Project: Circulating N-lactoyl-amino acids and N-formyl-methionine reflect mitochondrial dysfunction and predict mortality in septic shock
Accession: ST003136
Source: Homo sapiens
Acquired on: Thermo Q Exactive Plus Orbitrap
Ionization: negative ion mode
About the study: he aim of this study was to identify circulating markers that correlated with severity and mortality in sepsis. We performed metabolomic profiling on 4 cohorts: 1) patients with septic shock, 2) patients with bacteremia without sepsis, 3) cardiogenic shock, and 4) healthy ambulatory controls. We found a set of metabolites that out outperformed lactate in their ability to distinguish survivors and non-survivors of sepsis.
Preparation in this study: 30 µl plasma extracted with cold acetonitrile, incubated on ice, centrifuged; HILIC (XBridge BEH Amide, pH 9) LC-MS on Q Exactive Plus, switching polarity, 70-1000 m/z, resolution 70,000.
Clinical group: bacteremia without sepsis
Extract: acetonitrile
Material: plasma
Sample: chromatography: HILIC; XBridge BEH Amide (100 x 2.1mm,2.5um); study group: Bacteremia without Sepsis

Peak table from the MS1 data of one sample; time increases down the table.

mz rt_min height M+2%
497.214 4.16 1.2e5 -
209.067 4.16 1.0e5 -
235.039 4.18 4.5e5 -
507.221 4.18 3.9e5 -
509.220 4.18 2.3e5 -
247.063 4.18 2.0e5 -
534.240 4.18 1.7e5 -
506.183 4.18 1.3e5 -
202.072 4.18 1.2e5 -
280.071 4.19 5.4e5 -
463.195 4.19 4.2e5 -
485.177 4.19 2.9e5 -
490.214 4.19 2.0e5 -
336.657 4.19 1.6e5 -
122.025 4.19 6.7e4 -
127.015 4.19 6.2e4 -
441.151 4.21 5.0e5 -
221.006 4.21 4.6e5 -
154.062 4.21 3.1e5 -
465.194 4.21 2.8e5 -
227.023 4.21 2.2e5 -
282.068 4.21 2.1e5 -
285.145 4.21 1.5e5 -
250.073 4.21 1.1e5 -
171.103 4.21 7.4e4 -
127.040 4.21 6.2e4 -
133.051 4.23 9.9e5 -
129.019 4.23 8.9e5 -
286.062 4.23 8.0e5 -
419.169 4.23 6.3e5 -
99.009 4.23 5.1e5 -
421.168 4.23 4.5e5 -
174.017 4.23 4.4e5 -
159.077 4.23 4.4e5 -
289.072 4.23 4.1e5 -
338.088 4.23 4.0e5 -
190.072 4.23 2.9e5 -
293.014 4.23 2.2e5 -
446.188 4.23 1.9e5 -
483.118 4.23 1.4e5 -
437.183 4.23 1.3e5 -
405.174 4.23 1.3e5 -
98.967 4.23 1.1e5 -
320.198 4.23 1.1e5 -
102.064 4.23 1.1e5 -
256.236 4.23 1.1e5 -
181.000 4.23 8.9e4 -
280.097 4.23 7.8e4 -
157.087 4.23 7.7e4 -
544.258 4.23 6.0e4 -
200.061 4.25 9.6e5 -
212.090 4.25 5.4e5 -
397.124 4.25 4.5e5 -
203.071 4.25 4.5e5 -
186.077 4.25 4.0e5 -
375.143 4.25 3.8e5 -
158.082 4.25 3.1e5 -
223.097 4.25 2.3e5 -
222.992 4.25 2.2e5 -
361.148 4.25 1.9e5 -
185.043 4.25 1.2e5 -
399.122 4.25 1.0e5 -
355.096 4.25 9.1e4 -
145.051 4.25 7.1e4 -
134.865 4.25 7.0e4 -
137.024 4.25 7.0e4 -
231.068 4.25 6.2e4 -
215.994 4.25 4.1e4 -
377.142 4.27 3.7e5 -
353.098 4.27 3.5e5 -
253.072 4.27 3.2e5 -
182.049 4.27 1.9e5 -
317.122 4.27 1.7e5 -
296.073 4.27 1.3e5 -
170.080 4.27 1.2e5 -
395.065 4.27 1.1e5 -
229.048 4.27 9.5e4 -
143.108 4.27 7.8e4 -
272.127 4.27 7.2e4 -
242.101 4.27 6.8e4 -
119.045 4.27 6.4e4 -
84.951 4.29 5.3e5 -
91.051 4.29 4.6e5 -
103.015 4.29 4.1e5 -
233.078 4.29 4.0e5 -
143.046 4.29 3.0e5 -
304.122 4.29 1.5e5 -
152.033 4.29 1.2e5 -
317.039 4.29 9.3e4 -
125.036 4.29 5.7e4 -
284.268 4.29 4.1e4 -
487.132 4.31 6.5e5 -
301.021 4.31 4.4e5 -
306.058 4.31 4.4e5 -
265.044 4.31 4.2e5 -
327.024 4.31 3.7e5 -
325.065 4.31 2.2e5 -
244.059 4.31 1.6e5 -
303.018 4.31 1.3e5 -
279.039 4.31 1.3e5 -
329.021 4.31 1.1e5 -
183.041 4.31 9.3e4 -
110.025 4.31 8.2e4 -
271.155 4.31 7.9e4 -
166.984 4.31 7.7e4 -
84.029 4.31 7.2e4 -
328.040 4.31 6.5e4 -
342.987 4.31 6.2e4 -
407.068 4.31 4.6e4 -
294.113 4.33 3.6e5 -
379.034 4.33 3.3e5 -
574.092 4.33 3.0e5 -
333.117 4.33 2.7e5 -
509.114 4.33 2.1e5 -
449.067 4.33 2.0e5 -
235.039 4.33 1.9e5 -
273.096 4.33 1.2e5 -
401.016 4.33 1.2e5 -
309.073 4.33 1.1e5 -
580.112 4.33 9.9e4 -
360.998 4.33 6.0e4 -
239.129 4.33 5.9e4 -
347.047 4.33 5.8e4 -
416.010 4.33 4.3e4 -
140.010 4.35 8.5e5 -
427.085 4.35 7.0e5 -
139.026 4.35 4.4e5 -
96.021 4.35 3.0e5 -
384.080 4.35 2.8e5 -
184.013 4.35 2.7e5 -
527.213 4.35 2.4e5 -
212.002 4.35 1.4e5 -
350.039 4.35 1.1e5 -
131.071 4.35 1.1e5 -
124.023 4.35 9.8e4 -
412.039 4.35 8.4e4 -
168.012 4.35 7.2e4 -
540.253 4.35 4.7e4 -
271.032 4.35 4.2e4 -
122.000 4.35 4.1e4 -
165.005 4.37 9.1e5 -
254.080 4.37 5.3e5 32
389.021 4.37 3.1e5 -
244.083 4.37 2.5e5 -
97.005 4.37 2.4e5 -
367.039 4.37 1.8e5 -
281.099 4.37 1.5e5 -
288.091 4.37 9.9e4 -
215.055 4.37 8.6e4 -
309.668 4.37 5.9e4 -
146.046 4.39 9.4e5 -
613.359 4.39 8.8e5 7
154.062 4.39 6.9e5 -
217.052 4.39 4.0e5 -
200.104 4.39 3.7e5 -
220.063 4.39 2.5e5 -
376.200 4.39 1.6e5 -
227.129 4.39 1.3e5 -
289.090 4.39 1.1e5 -
325.040 4.39 8.8e4 -
328.055 4.39 6.6e4 -
769.366 4.39 5.7e4 -
308.661 4.39 5.7e4 -
300.952 4.39 5.6e4 -
234.976 4.39 5.3e4 -
767.350 4.39 5.0e4 -
120.057 4.39 4.2e4 -
158.082 4.41 6.5e5 -
147.066 4.41 5.1e5 -
261.029 4.41 4.9e5 -
247.063 4.41 2.7e5 -
144.030 4.41 2.6e5 -
319.166 4.41 2.1e5 -
240.975 4.41 1.9e5 -
282.068 4.41 1.7e5 -
252.065 4.41 1.4e5 -
307.090 4.41 1.3e5 -
223.009 4.41 1.2e5 -
269.139 4.41 1.1e5 -
496.230 4.41 1.1e5 -
289.070 4.41 1.1e5 -
300.039 4.41 1.1e5 -
204.998 4.41 1.0e5 -
318.997 4.41 1.0e5 -
176.994 4.41 9.7e4 -
277.074 4.41 9.5e4 -
363.105 4.41 8.2e4 -
320.161 4.41 7.4e4 -
201.038 4.41 7.2e4 -
242.972 4.41 7.2e4 -
156.012 4.41 6.7e4 -
415.197 4.41 5.7e4 -
326.097 4.41 5.7e4 -
269.035 4.41 4.8e4 -
85.005 4.43 6.4e5 -
225.113 4.43 3.5e5 -
265.019 4.43 9.2e4 -
317.151 4.43 8.7e4 -
177.077 4.43 6.4e4 -
166.009 4.43 6.0e4 -
122.024 4.43 5.9e4 -
265.075 4.43 4.7e4 -
347.022 4.43 4.1e4 -
108.020 4.43 3.9e4 -
212.090 4.45 3.7e5 -
233.026 4.45 2.4e5 -
195.063 4.45 2.3e5 -
194.906 4.45 2.1e5 -
208.935 4.45 2.1e5 -
131.084 4.45 2.0e5 -
267.124 4.45 1.7e5 -
223.098 4.45 1.7e5 -
201.077 4.45 1.7e5 -
219.077 4.45 1.6e5 -
174.077 4.45 1.5e5 -
172.958 4.45 1.5e5 -
170.080 4.45 1.5e5 -
309.086 4.45 1.1e5 -
213.088 4.45 8.4e4 -
235.023 4.45 8.0e4 -
210.932 4.45 7.9e4 -
157.037 4.45 6.7e4 -
252.083 4.45 6.3e4 -
335.161 4.45 6.1e4 -
158.021 4.45 5.1e4 -
262.955 4.45 4.9e4 -
146.966 4.45 4.9e4 -
74.962 4.45 4.2e4 -
167.932 4.45 4.0e4 -
181.037 4.47 3.2e5 -
181.009 4.47 3.1e5 -
223.020 4.47 1.6e5 -
212.023 4.47 1.5e5 -
257.140 4.47 1.3e5 -
204.971 4.47 1.1e5 -
259.082 4.47 1.0e5 -
300.084 4.47 8.2e4 -
188.093 4.47 8.1e4 -
249.113 4.47 7.7e4 -
336.061 4.47 7.4e4 -
146.082 4.47 7.4e4 -
156.965 4.47 6.2e4 -
155.057 4.47 6.0e4 -
222.937 4.47 5.4e4 -
286.974 4.47 5.3e4 -
258.063 4.47 4.1e4 -
164.978 4.47 3.9e4 -
322.177 4.49 3.2e5 -
152.996 4.49 2.5e5 -
218.020 4.49 1.6e5 -
246.981 4.49 1.4e5 -
260.078 4.49 8.2e4 -
117.929 4.49 6.2e4 -
328.984 4.49 5.6e4 -
481.208 4.49 4.9e4 -
381.151 4.51 4.2e5 -
211.082 4.51 3.7e5 -
116.972 4.51 2.4e5 -
235.039 4.51 1.7e5 -
220.083 4.51 1.1e5 -
242.065 4.51 1.1e5 -
252.089 4.51 1.1e5 -
309.100 4.51 1.0e5 -
194.067 4.51 9.4e4 -
100.986 4.51 9.2e4 -
245.039 4.51 7.7e4 -
211.098 4.51 7.2e4 -
175.061 4.51 6.0e4 -
302.054 4.51 4.9e4 -
137.036 4.53 8.4e5 -
163.061 4.53 6.6e5 -
311.116 4.53 6.5e5 -
282.005 4.53 4.8e5 -
293.105 4.53 4.3e5 -
283.078 4.53 4.2e5 -
233.057 4.53 2.7e5 -
93.046 4.53 2.2e5 -
249.079 4.53 2.0e5 -
304.044 4.53 1.4e5 -
310.119 4.53 1.4e5 -
354.141 4.53 1.0e5 -
118.969 4.53 9.4e4 -
237.024 4.53 7.0e4 -
200.043 4.53 6.5e4 -
380.137 4.53 6.3e4 -
126.056 4.53 6.0e4 -
467.156 4.53 5.3e4 -
165.076 4.53 5.1e4 -
262.019 4.53 4.9e4 -
339.964 4.53 4.5e4 -
306.041 4.53 4.5e4 -
177.057 4.53 4.3e4 -
280.104 4.53 4.2e4 -
130.051 4.55 9.5e5 -
74.025 4.55 8.2e5 -
142.051 4.55 5.4e5 -
300.112 4.55 3.4e5 -
230.047 4.55 2.5e5 -
235.063 4.55 2.4e5 -
199.058 4.55 1.9e5 -
138.017 4.55 1.5e5 -
206.002 4.55 1.2e5 -
185.013 4.55 1.0e5 -
176.056 4.55 9.5e4 -
337.125 4.55 8.2e4 -
215.129 4.55 8.0e4 -
263.012 4.55 6.4e4 -
155.033 4.55 6.1e4 -
305.023 4.55 5.3e4 -
258.075 4.57 7.6e5 -
279.089 4.57 6.8e5 -
203.037 4.57 4.2e5 -
365.120 4.57 3.8e5 -
150.039 4.57 3.8e5 -
159.011 4.57 3.3e5 -
340.125 4.57 2.8e5 -
260.072 4.57 2.6e5 -
215.056 4.57 2.2e5 -
278.093 4.57 1.9e5 -
188.036 4.57 1.8e5 -
247.063 4.57 1.5e5 -
194.046 4.57 1.5e5 -
173.026 4.57 1.4e5 -
120.996 4.57 1.4e5 -
239.092 4.57 1.2e5 -
155.046 4.57 1.2e5 -
319.077 4.57 9.6e4 -
304.084 4.57 8.6e4 -
176.036 4.57 7.1e4 -
527.286 4.57 6.2e4 -
118.992 4.57 5.0e4 -
193.035 4.57 4.8e4 -
233.021 4.57 4.8e4 -
141.011 4.57 4.6e4 -
82.030 4.59 4.2e5 -
102.020 4.59 3.8e5 -
172.062 4.59 3.1e5 -
367.136 4.59 2.0e5 -
372.097 4.59 1.9e5 -
310.107 4.59 1.5e5 -
342.140 4.59 1.5e5 -
223.009 4.59 1.4e5 -
311.061 4.59 1.2e5 -
606.328 4.59 4.5e4 -
265.056 4.59 4.3e4 -
157.050 4.61 7.8e5 -
129.019 4.61 6.1e5 -
222.098 4.61 5.5e5 -
147.030 4.61 4.9e5 -
369.134 4.61 4.0e5 -
434.021 4.61 3.8e5 7
303.669 4.61 3.7e5 -
259.013 4.61 3.5e5 -
302.661 4.61 2.9e5 -
205.072 4.61 2.5e5 -
132.996 4.61 2.2e5 -
371.149 4.61 2.0e5 -
132.030 4.61 1.8e5 -
100.041 4.61 1.7e5 -
498.014 4.61 8.2e4 -
229.072 4.61 7.6e4 -
451.987 4.61 6.5e4 -
192.034 4.61 6.2e4 -
476.032 4.61 4.7e4 -
152.006 4.61 4.7e4 -
171.041 4.63 7.5e5 -
539.139 4.63 7.5e5 -
139.026 4.63 6.9e5 -
157.025 4.63 6.4e5 -
412.039 4.63 6.1e5 7
113.036 4.63 3.2e5 -
437.034 4.63 2.6e5 -
410.060 4.63 2.4e5 -
368.049 4.63 2.2e5 -
212.002 4.63 1.9e5 -
147.066 4.63 1.9e5 -
215.104 4.63 1.9e5 -
316.051 4.63 1.8e5 -
211.001 4.63 1.6e5 -
430.005 4.63 1.5e5 -
319.020 4.63 1.5e5 -
113.061 4.63 1.4e5 -
223.097 4.63 1.3e5 -
255.035 4.63 1.2e5 -
789.065 4.63 1.2e5 -
124.023 4.63 1.0e5 -
393.045 4.63 1.0e5 -
282.997 4.63 9.9e4 -
163.008 4.63 9.7e4 -
123.902 4.63 9.2e4 -
195.034 4.63 8.9e4 -
811.046 4.63 8.8e4 -
168.012 4.63 8.8e4 -
179.108 4.63 8.3e4 -
110.007 4.63 7.2e4 -
298.097 4.63 6.5e4 -
208.006 4.63 5.9e4 -
127.051 4.63 5.9e4 -
432.002 4.63 5.7e4 -
123.997 4.63 5.2e4 -
